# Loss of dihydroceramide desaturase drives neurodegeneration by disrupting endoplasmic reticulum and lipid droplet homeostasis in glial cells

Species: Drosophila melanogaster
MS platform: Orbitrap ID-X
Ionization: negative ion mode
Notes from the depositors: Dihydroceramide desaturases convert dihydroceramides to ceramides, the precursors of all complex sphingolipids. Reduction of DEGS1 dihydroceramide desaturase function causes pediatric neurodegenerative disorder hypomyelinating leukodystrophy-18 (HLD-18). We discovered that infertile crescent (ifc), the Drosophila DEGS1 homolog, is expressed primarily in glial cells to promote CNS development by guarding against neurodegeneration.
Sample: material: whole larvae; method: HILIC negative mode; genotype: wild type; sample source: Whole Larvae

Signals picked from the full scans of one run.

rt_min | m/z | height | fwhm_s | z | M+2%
10.39 | 147.030 | 4.9e4 | 2 | - | -
10.39 | 91.030 | 4.6e4 | 20 | - | -
10.39 | 135.045 | 4.5e4 | 4 | - | -
10.39 | 96.970 | 3.6e4 | 2 | - | -
10.39 | 260.033 | 3.0e4 | 3 | - | -
10.39 | 113.036 | 2.7e4 | 8 | - | -
10.39 | 82.030 | 2.1e4 | 20 | 1 | -
10.39 | 100.986 | 1.9e4 | 9 | - | -
10.39 | 101.024 | 1.7e4 | 19 | - | -
10.39 | 78.959 | 1.6e4 | 2 | - | -
10.39 | 118.051 | 1.5e4 | 30 | - | -
10.39 | 87.009 | 1.5e4 | 11 | - | -
10.40 | 119.025 | 3.3e4 | 4 | - | -
10.41 | 134.047 | 2.0e4 | 73 | - | -
10.42 | 119.025 | 3.6e4 | 9 | - | -
10.43 | 94.981 | 1.8e5 | 6 | - | -
10.43 | 112.052 | 4.3e4 | 6 | - | -
10.43 | 98.025 | 3.9e4 | 17 | - | -
10.43 | 196.939 | 3.8e4 | 10 | - | -
10.44 | 103.040 | 3.5e4 | 11 | - | -
10.44 | 93.001 | 2.7e4 | 3 | - | -
10.45 | 116.035 | 1.7e4 | 54 | 1 | -
10.45 | 100.986 | 1.7e4 | 4 | - | -
10.45 | 116.025 | 1.5e4 | 27 | - | -
10.49 | 159.031 | 2.1e4 | 72 | - | -
10.50 | 178.051 | 9.7e4 | 3 | - | -
10.50 | 97.041 | 5.3e4 | 39 | - | -
10.50 | 93.001 | 3.3e4 | 9 | 1 | -
10.50 | 112.986 | 1.7e4 | 4 | - | -
10.50 | 87.009 | 1.3e4 | 8 | - | -
10.51 | 133.014 | 2.6e4 | 3 | - | -
10.52 | 113.036 | 2.3e4 | 8 | - | -
10.53 | 94.981 | 1.8e5 | 6 | - | -
10.53 | 92.025 | 1.7e4 | 6 | - | -
10.55 | 82.030 | 1.8e4 | 6 | - | -
10.57 | 191.020 | 1.8e5 | 3 | 1 | -
10.57 | 341.108 | 1.7e5 | 2 | - | -
10.57 | 260.033 | 7.1e4 | 2 | - | -
10.57 | 147.030 | 7.0e4 | 3 | - | -
10.57 | 96.970 | 5.0e4 | 3 | - | -
10.57 | 180.067 | 5.0e4 | 3 | - | -
10.57 | 78.959 | 1.3e4 | 11 | - | -
10.57 | 115.004 | 1.3e4 | 3 | - | -
10.58 | 98.025 | 3.2e4 | 3 | - | -
10.60 | 123.902 | 2.0e4 | 13 | - | -
10.62 | 112.986 | 1.8e4 | 7 | - | -
10.64 | 98.025 | 3.3e4 | 9 | - | -
10.64 | 157.052 | 1.9e4 | 5 | - | -
10.67 | 113.036 | 2.3e4 | 3 | - | -
10.67 | 82.030 | 1.9e4 | 8 | - | -
10.69 | 178.051 | 9.5e4 | 15 | 1 | -
10.69 | 112.052 | 4.2e4 | 6 | - | -
10.69 | 157.052 | 2.0e4 | 6 | - | -
10.69 | 159.031 | 1.8e4 | 22 | - | -
10.70 | 94.981 | 1.8e5 | 12 | - | -
10.70 | 260.033 | 1.7e5 | 2 | - | -
10.70 | 147.030 | 1.3e5 | 2 | 1 | -
10.70 | 88.040 | 1.2e5 | 90 | 1 | -
10.70 | 96.970 | 1.2e5 | 2 | - | -
10.70 | 180.067 | 1.0e5 | 2 | 1 | -
10.70 | 141.021 | 6.4e4 | 37 | - | -
10.70 | 130.087 | 6.1e4 | 13 | - | -
10.70 | 90.010 | 5.0e4 | 59 | - | -
10.70 | 91.030 | 4.6e4 | 10 | - | -
10.70 | 78.959 | 4.4e4 | 2 | - | -
10.70 | 119.025 | 4.4e4 | 14 | - | -
10.70 | 135.045 | 4.3e4 | 12 | - | -
10.70 | 74.025 | 4.1e4 | 26 | - | -
10.70 | 103.040 | 3.8e4 | 16 | - | -
10.70 | 96.960 | 3.3e4 | 5 | - | -
10.70 | 145.062 | 3.2e4 | 2 | - | -
10.70 | 259.023 | 3.0e4 | 2 | - | -
10.70 | 111.009 | 2.8e4 | 3 | - | -
10.70 | 123.902 | 2.7e4 | 7 | - | -
10.70 | 115.004 | 2.7e4 | 2 | - | -
10.70 | 116.072 | 2.6e4 | 13 | - | -
10.70 | 132.020 | 2.3e4 | 36 | - | -
10.70 | 101.024 | 2.1e4 | 14 | - | -
10.70 | 217.016 | 2.0e4 | 3 | - | -
10.70 | 129.019 | 2.0e4 | 3 | - | -
10.70 | 146.046 | 2.0e4 | 2 | - | -
10.70 | 167.021 | 1.8e4 | 2 | - | -
10.70 | 92.025 | 1.8e4 | 10 | - | -
10.70 | 154.062 | 1.6e4 | 3 | - | -
10.70 | 118.051 | 1.6e4 | 41 | - | -
10.70 | 107.025 | 1.5e4 | 112 | - | -
10.70 | 130.041 | 1.5e4 | 11 | - | -
10.70 | 86.975 | 1.3e4 | 19 | - | -
10.70 | 171.006 | 1.3e4 | 3 | - | -
10.74 | 98.025 | 3.1e4 | 5 | - | -
10.77 | 119.025 | 2.9e4 | 5 | - | -
10.81 | 178.051 | 9.0e4 | 11 | - | -
10.83 | 135.045 | 3.8e4 | 4 | - | -
10.84 | 91.030 | 3.7e4 | 6 | - | -
10.84 | 92.025 | 1.7e4 | 7 | - | -
10.85 | 156.078 | 6.5e4 | 13 | 1 | -
10.85 | 132.086 | 4.3e4 | 12 | - | -
10.85 | 82.030 | 1.9e4 | 13 | - | -
10.86 | 695.442 | 1.4e4 | 9 | 1 | 9
10.87 | 112.986 | 1.4e4 | 6 | - | -
10.88 | 133.014 | 1.5e4 | 4 | - | -
10.88 | 347.215 | 1.5e4 | 11 | 1 | -
10.89 | 94.981 | 1.7e5 | 11 | - | -
10.89 | 521.330 | 3.1e4 | 9 | 1 | -
10.89 | 195.086 | 2.5e4 | 18 | 1 | -
10.89 | 174.101 | 2.4e4 | 13 | 1 | -
10.89 | 116.072 | 1.9e4 | 4 | - | -
10.89 | 100.986 | 1.4e4 | 11 | - | -
10.90 | 98.025 | 3.2e4 | 5 | - | -
10.90 | 101.024 | 1.5e4 | 8 | - | -
10.91 | 97.041 | 4.0e4 | 4 | - | -
10.91 | 178.060 | 2.4e4 | 18 | - | -
10.91 | 92.025 | 1.7e4 | 3 | - | -
10.94 | 119.025 | 2.8e4 | 2 | - | -
10.95 | 98.025 | 3.4e4 | 2 | - | -
10.96 | 90.010 | 3.2e4 | 10 | - | -
10.96 | 133.014 | 3.0e4 | 2 | - | -
10.98 | 103.040 | 3.2e4 | 4 | - | -
10.98 | 74.025 | 2.3e4 | 6 | - | -
10.99 | 94.981 | 1.6e5 | 5 | - | -
11.02 | 135.045 | 4.0e4 | 10 | - | -
11.02 | 133.014 | 3.0e4 | 3 | - | -
11.03 | 100.986 | 1.5e4 | 3 | - | -
11.05 | 87.009 | 1.3e4 | 23 | - | -
11.06 | 178.051 | 8.9e4 | 4 | - | -
11.06 | 103.040 | 3.3e4 | 3 | - | -
11.06 | 100.986 | 1.6e4 | 3 | - | -
11.07 | 119.025 | 3.2e4 | 12 | - | -
11.08 | 94.981 | 1.7e5 | 2 | - | -
11.08 | 113.036 | 2.2e4 | 8 | - | -
11.10 | 133.014 | 5.7e4 | 3 | - | -
11.10 | 341.108 | 2.9e4 | 3 | - | -
11.10 | 96.960 | 1.8e4 | 11 | - | -
11.10 | 112.986 | 1.7e4 | 12 | - | -
11.11 | 135.045 | 4.1e4 | 8 | - | -
11.11 | 82.030 | 2.1e4 | 6 | - | -
11.12 | 178.051 | 9.5e4 | 4 | - | -
11.12 | 112.052 | 4.0e4 | 3 | - | -
11.13 | 90.010 | 3.5e4 | 10 | - | -
11.13 | 119.025 | 3.4e4 | 9 | - | -
11.13 | 196.939 | 2.6e4 | 15 | - | -
11.13 | 159.031 | 2.0e4 | 16 | 1 | -
11.13 | 132.020 | 1.5e4 | 33 | - | -
11.13 | 94.013 | 1.4e4 | 61 | - | -
11.14 | 191.020 | 5.9e4 | 6 | - | -
11.14 | 141.021 | 4.5e4 | 19 | - | -
11.14 | 341.108 | 2.7e4 | 3 | 1 | -
11.14 | 147.030 | 1.7e4 | 4 | - | -
11.15 | 130.041 | 1.3e4 | 5 | - | -
11.16 | 114.056 | 5.5e4 | 6 | - | -
11.17 | 91.030 | 4.2e4 | 16 | - | -
11.17 | 101.024 | 1.7e4 | 17 | - | -
11.18 | 99.020 | 7.1e4 | 115 | - | -
11.18 | 116.035 | 1.5e4 | 15 | - | -
11.18 | 116.025 | 1.4e4 | 18 | 1 | -
11.19 | 112.052 | 4.0e4 | 3 | - | -
11.19 | 100.986 | 1.8e4 | 9 | - | -
11.21 | 133.014 | 3.6e4 | 3 | - | -
11.23 | 94.981 | 1.9e5 | 15 | - | -
11.23 | 91.030 | 4.5e4 | 3 | - | -
11.23 | 82.030 | 2.2e4 | 4 | - | -
11.24 | 113.036 | 2.5e4 | 17 | - | -
11.24 | 92.025 | 2.0e4 | 27 | - | -
11.25 | 128.035 | 1.1e5 | 18 | - | -
11.25 | 112.052 | 4.1e4 | 3 | - | -
11.25 | 135.045 | 3.9e4 | 6 | - | -
11.25 | 103.040 | 3.6e4 | 7 | - | -
11.25 | 116.072 | 2.2e4 | 18 | - | -
11.26 | 178.051 | 9.3e4 | 8 | - | -
11.26 | 112.986 | 1.8e4 | 15 | - | -
11.27 | 128.035 | 1.0e5 | 4 | - | -
11.30 | 91.030 | 4.4e4 | 6 | - | -
11.30 | 135.045 | 4.0e4 | 5 | - | -
11.30 | 157.052 | 2.0e4 | 13 | - | -
11.33 | 94.981 | 1.8e5 | 8 | - | -
11.33 | 90.010 | 3.4e4 | 11 | - | -
11.33 | 82.030 | 2.3e4 | 6 | - | -
11.33 | 87.009 | 1.4e4 | 16 | - | -
11.34 | 119.025 | 3.0e4 | 3 | - | -
11.35 | 94.981 | 1.7e5 | 3 | - | -
11.35 | 118.051 | 1.4e4 | 23 | - | -
11.36 | 103.040 | 3.6e4 | 8 | - | -
11.36 | 100.986 | 2.0e4 | 9 | - | -
11.37 | 128.035 | 1.0e5 | 10 | - | -
11.37 | 112.052 | 4.1e4 | 11 | - | -
11.37 | 123.902 | 2.0e4 | 29 | - | -
11.37 | 101.024 | 1.8e4 | 22 | 1 | -
11.39 | 178.051 | 8.8e4 | 7 | - | -
11.40 | 135.045 | 4.1e4 | 8 | - | -
11.40 | 100.986 | 2.1e4 | 3 | - | -
11.40 | 92.026 | 1.8e4 | 3 | - | -
11.41 | 191.020 | 6.4e4 | 2 | 1 | -
11.41 | 133.014 | 5.7e4 | 3 | - | -
11.41 | 87.009 | 1.4e4 | 7 | - | -
11.42 | 94.981 | 1.7e5 | 3 | - | -
11.42 | 114.056 | 5.0e4 | 3 | - | -
11.42 | 141.021 | 4.0e4 | 4 | - | -
11.43 | 90.010 | 3.4e4 | 4 | - | -
11.43 | 92.025 | 1.9e4 | 9 | - | -
11.44 | 94.981 | 1.8e5 | 7 | - | -
11.44 | 91.030 | 4.1e4 | 3 | - | -
11.44 | 157.052 | 2.0e4 | 8 | - | -
11.45 | 98.025 | 4.1e4 | 51 | - | -
11.45 | 135.045 | 4.1e4 | 8 | - | -
11.45 | 133.014 | 4.1e4 | 3 | - | -
11.45 | 119.025 | 3.2e4 | 3 | - | -
11.45 | 341.108 | 2.9e4 | 2 | - | -
11.45 | 147.030 | 1.3e4 | 6 | - | -
11.47 | 83.025 | 4.5e4 | 66 | - | -
11.47 | 113.036 | 2.5e4 | 4 | - | -
11.48 | 103.040 | 3.6e4 | 2 | - | -
11.49 | 123.902 | 1.9e4 | 29 | - | -
11.49 | 112.986 | 1.7e4 | 11 | - | -
11.49 | 114.020 | 1.3e4 | 30 | - | -
11.50 | 196.939 | 3.2e4 | 15 | - | -
11.50 | 96.960 | 2.0e4 | 11 | - | -
11.51 | 112.052 | 4.2e4 | 4 | - | -
11.53 | 141.021 | 4.1e4 | 4 | - | -
11.54 | 91.022 | 1.2e5 | 4 | - | -
11.54 | 119.025 | 3.2e4 | 3 | - | -
11.55 | 178.051 | 9.4e4 | 7 | - | -
11.55 | 112.052 | 4.2e4 | 6 | - | -
11.55 | 196.939 | 3.6e4 | 6 | - | -
11.55 | 159.031 | 1.9e4 | 13 | - | -
11.55 | 95.025 | 1.5e4 | 130 | - | -
11.55 | 116.025 | 1.4e4 | 118 | - | -
11.56 | 103.040 | 3.7e4 | 11 | - | -
11.56 | 113.036 | 2.4e4 | 3 | - | -
11.57 | 74.025 | 3.6e4 | 23 | - | -
11.58 | 91.022 | 1.2e5 | 3 | - | -
11.58 | 93.001 | 3.5e4 | 34 | - | -
11.60 | 119.025 | 3.2e4 | 16 | - | -
11.61 | 94.981 | 1.8e5 | 15 | - | -
11.61 | 178.051 | 9.8e4 | 7 | - | -
11.61 | 130.087 | 5.4e4 | 63 | - | -
11.61 | 90.010 | 3.5e4 | 21 | - | -
11.61 | 113.036 | 2.4e4 | 6 | - | -
11.61 | 101.024 | 1.8e4 | 21 | - | -
11.62 | 82.030 | 2.2e4 | 12 | - | -
11.62 | 92.025 | 2.0e4 | 8 | - | -
11.63 | 91.022 | 1.2e5 | 15 | - | -
11.66 | 135.045 | 4.3e4 | 9 | - | -
11.66 | 116.035 | 1.6e4 | 38 | - | -
11.68 | 87.009 | 1.4e4 | 24 | - | -
11.71 | 88.040 | 9.6e4 | 15 | - | -
11.72 | 82.030 | 2.0e4 | 9 | - | -
11.73 | 83.025 | 4.7e4 | 30 | - | -
11.73 | 116.072 | 2.1e4 | 32 | 1 | -
11.73 | 112.986 | 1.7e4 | 17 | - | -
11.75 | 128.035 | 1.1e5 | 15 | - | -
11.75 | 112.052 | 4.0e4 | 3 | - | -
11.76 | 133.014 | 4.4e4 | 3 | - | -
11.76 | 147.030 | 1.4e4 | 3 | - | -
11.77 | 94.981 | 1.6e5 | 3 | - | -
11.77 | 119.025 | 3.2e4 | 13 | - | -
11.78 | 141.021 | 4.2e4 | 15 | - | -
11.78 | 92.025 | 1.7e4 | 6 | - | -
11.79 | 119.025 | 3.1e4 | 2 | - | -
11.79 | 113.036 | 2.5e4 | 5 | - | -
11.81 | 178.051 | 9.2e4 | 5 | - | -
11.81 | 112.052 | 3.9e4 | 5 | - | -
11.81 | 166.957 | 2.4e4 | 3 | - | -
11.81 | 82.030 | 2.1e4 | 7 | - | -
11.81 | 157.052 | 1.8e4 | 4 | - | -
11.84 | 135.045 | 4.4e4 | 13 | - | -
11.84 | 116.072 | 2.0e4 | 57 | - | -
11.85 | 100.986 | 1.6e5 | 4 | - | -
11.86 | 196.939 | 8.1e4 | 10 | - | -
11.87 | 88.041 | 8.0e4 | 4 | - | -
11.87 | 98.025 | 3.3e4 | 8 | - | -
11.89 | 91.022 | 8.6e4 | 5 | - | -
11.90 | 196.939 | 1.0e5 | 4 | - | -
11.91 | 94.981 | 1.5e5 | 2 | - | -
11.91 | 218.921 | 2.1e4 | 13 | - | -
11.92 | 91.030 | 3.4e4 | 3 | - | -
11.95 | 74.025 | 3.0e4 | 2 | - | -
11.96 | 196.939 | 1.0e5 | 9 | - | -
11.96 | 96.988 | 3.9e4 | 2 | - | -
11.96 | 128.035 | 9.3e4 | 4 | - | -
11.97 | 94.981 | 2.0e5 | 17 | - | -
11.97 | 135.045 | 4.4e4 | 5 | - | -
11.97 | 91.030 | 3.9e4 | 22 | - | -
11.97 | 74.025 | 3.4e4 | 16 | - | -
11.97 | 86.975 | 1.3e4 | 22 | - | -
11.99 | 96.988 | 5.1e4 | 2 | - | -
11.99 | 236.931 | 1.3e4 | 12 | - | -
12.00 | 506.833 | 1.1e5 | 6 | - | -
12.00 | 178.051 | 9.7e4 | 54 | - | -
12.00 | 612.798 | 8.1e4 | 6 | - | -
12.00 | 130.087 | 5.4e4 | 24 | - | -
12.00 | 416.899 | 3.9e4 | 5 | 1 | -
12.00 | 258.913 | 3.5e4 | 12 | - | -
12.00 | 482.872 | 2.2e4 | 6 | - | -
12.00 | 930.692 | 1.3e4 | 4 | - | -
12.00 | 99.007 | 7.8e4 | 3 | - | -
12.00 | 89.024 | 5.2e4 | 3 | - | -
12.00 | 135.045 | 4.3e4 | 27 | - | -
12.00 | 824.728 | 4.0e4 | 7 | 1 | -
12.00 | 138.999 | 2.8e4 | 13 | - | -
12.00 | 359.891 | 2.0e4 | 6 | - | -
12.00 | 76.970 | 1.7e4 | 13 | - | -
12.00 | 522.864 | 1.4e4 | 5 | - | -
12.01 | 440.861 | 1.7e5 | 6 | - | -
12.01 | 376.906 | 6.6e4 | 8 | 1 | -
12.01 | 147.963 | 6.6e4 | 10 | - | -
12.01 | 187.955 | 6.4e4 | 10 | 1 | -
12.01 | 546.827 | 4.6e4 | 6 | - | -
12.01 | 171.960 | 4.4e4 | 9 | - | -
12.01 | 163.994 | 4.0e4 | 13 | - | -
12.01 | 203.987 | 3.8e4 | 8 | - | -
12.01 | 253.927 | 3.6e4 | 9 | - | -
12.01 | 293.920 | 3.3e4 | 7 | - | -
12.01 | 269.959 | 3.2e4 | 10 | - | -
12.01 | 277.925 | 2.8e4 | 6 | - | -
12.01 | 718.763 | 2.6e4 | 5 | - | -
12.01 | 227.948 | 2.4e4 | 9 | - | -
12.01 | 98.022 | 2.2e4 | 16 | - | -
12.01 | 314.900 | 2.2e4 | 6 | - | -
12.01 | 237.932 | 2.2e4 | 7 | - | -
12.01 | 190.955 | 1.9e4 | 10 | - | -
12.01 | 309.951 | 1.9e4 | 5 | - | -
12.01 | 246.981 | 1.5e4 | 7 | - | -
12.01 | 343.895 | 1.3e4 | 4 | - | -
12.01 | 181.009 | 1.3e4 | 14 | - | -
12.02 | 347.885 | 1.9e5 | 5 | 1 | -
12.02 | 270.943 | 1.6e5 | 10 | 1 | -
12.02 | 367.881 | 1.3e5 | 6 | 1 | -
12.02 | 310.935 | 1.1e5 | 8 | 1 | -
12.02 | 202.953 | 9.1e4 | 10 | - | -
12.02 | 140.978 | 5.3e4 | 12 | - | -
12.02 | 96.988 | 5.1e4 | 10 | - | -
12.02 | 244.963 | 3.5e4 | 10 | - | -
12.02 | 559.815 | 2.0e4 | 5 | - | -
12.02 | 348.387 | 1.5e4 | 5 | 2 | -
12.03 | 408.855 | 6.2e4 | 7 | - | -
12.03 | 272.922 | 4.7e4 | 8 | - | -
12.04 | 184.968 | 1.1e5 | 12 | - | -
12.04 | 522.805 | 4.5e4 | 8 | 1 | 11
12.04 | 628.769 | 3.8e4 | 6 | - | -
12.04 | 562.796 | 2.9e4 | 6 | - | -
12.04 | 840.703 | 2.2e4 | 6 | - | -
12.04 | 116.960 | 1.9e5 | 3 | - | -
12.04 | 734.738 | 1.9e4 | 6 | - | -
12.05 | 628.773 | 3.9e4 | 4 | - | -
12.05 | 141.017 | 2.5e4 | 12 | - | -
12.05 | 150.962 | 1.5e4 | 13 | - | -
12.06 | 355.872 | 7.6e4 | 7 | - | -
12.06 | 375.868 | 6.4e4 | 6 | 1 | -
12.06 | 522.808 | 5.5e4 | 8 | - | -
12.06 | 562.801 | 3.3e4 | 5 | - | -
12.06 | 392.880 | 2.3e4 | 4 | - | -
12.06 | 482.873 | 1.7e4 | 2 | - | -
12.07 | 72.970 | 4.0e4 | 3 | - | -
12.07 | 375.869 | 3.2e4 | 5 | 1 | -
12.08 | 99.006 | 9.8e4 | 11 | - | -
12.08 | 456.836 | 6.3e4 | 8 | - | -
12.08 | 432.872 | 1.8e4 | 6 | - | -
12.08 | 81.991 | 1.3e4 | 11 | - | -
12.08 | 376.907 | 2.9e4 | 4 | - | -
12.08 | 367.882 | 2.4e4 | 2 | - | -
12.08 | 750.712 | 2.0e4 | 5 | - | -
12.08 | 856.677 | 1.7e4 | 7 | - | -
12.08 | 498.847 | 1.6e4 | 7 | - | -
12.09 | 99.020 | 5.9e4 | 5 | - | -
12.09 | 408.855 | 4.2e4 | 8 | - | -
12.09 | 383.855 | 2.4e4 | 7 | 1 | -
12.09 | 125.981 | 2.2e4 | 11 | - | -
12.09 | 578.768 | 1.5e4 | 8 | - | -
12.10 | 91.022 | 1.1e5 | 10 | - | -
12.10 | 142.996 | 5.2e4 | 13 | - | -
12.11 | 202.079 | 1.7e5 | 21 | - | -
12.11 | 456.834 | 1.0e5 | 8 | 1 | -
12.11 | 363.859 | 4.7e4 | 6 | - | -
12.11 | 392.881 | 4.2e4 | 6 | - | -
12.11 | 644.747 | 2.9e4 | 7 | 1 | -
12.11 | 578.774 | 2.5e4 | 8 | - | -
12.11 | 432.874 | 2.2e4 | 8 | - | -
12.11 | 498.843 | 1.6e4 | 7 | - | -
12.11 | 391.841 | 1.4e4 | 8 | 1 | -
12.11 | 594.742 | 1.4e4 | 7 | - | -
12.11 | 514.819 | 1.3e4 | 9 | - | -
12.11 | 95.986 | 2.6e4 | 4 | - | -
12.11 | 766.686 | 1.7e4 | 6 | - | -
12.11 | 872.651 | 1.5e4 | 7 | - | -
12.12 | 432.816 | 1.1e5 | 10 | - | -
12.12 | 472.806 | 3.8e4 | 6 | - | -
12.12 | 538.777 | 3.1e4 | 6 | - | -
12.12 | 644.739 | 1.7e4 | 8 | 1 | 46
12.12 | 309.894 | 1.5e4 | 11 | - | -
12.13 | 432.816 | 1.7e5 | 8 | - | -
12.13 | 326.908 | 6.1e4 | 9 | - | -
12.13 | 472.809 | 5.8e4 | 9 | - | -
12.13 | 284.898 | 5.5e4 | 10 | - | -
12.13 | 538.782 | 5.1e4 | 7 | - | -
12.13 | 424.830 | 4.3e4 | 9 | - | -
12.13 | 288.896 | 3.8e4 | 9 | - | -
12.13 | 180.932 | 2.4e4 | 12 | - | -
12.13 | 448.846 | 2.0e4 | 3 | - | -
12.13 | 594.749 | 1.9e4 | 9 | - | -
12.13 | 203.929 | 1.6e4 | 12 | - | -
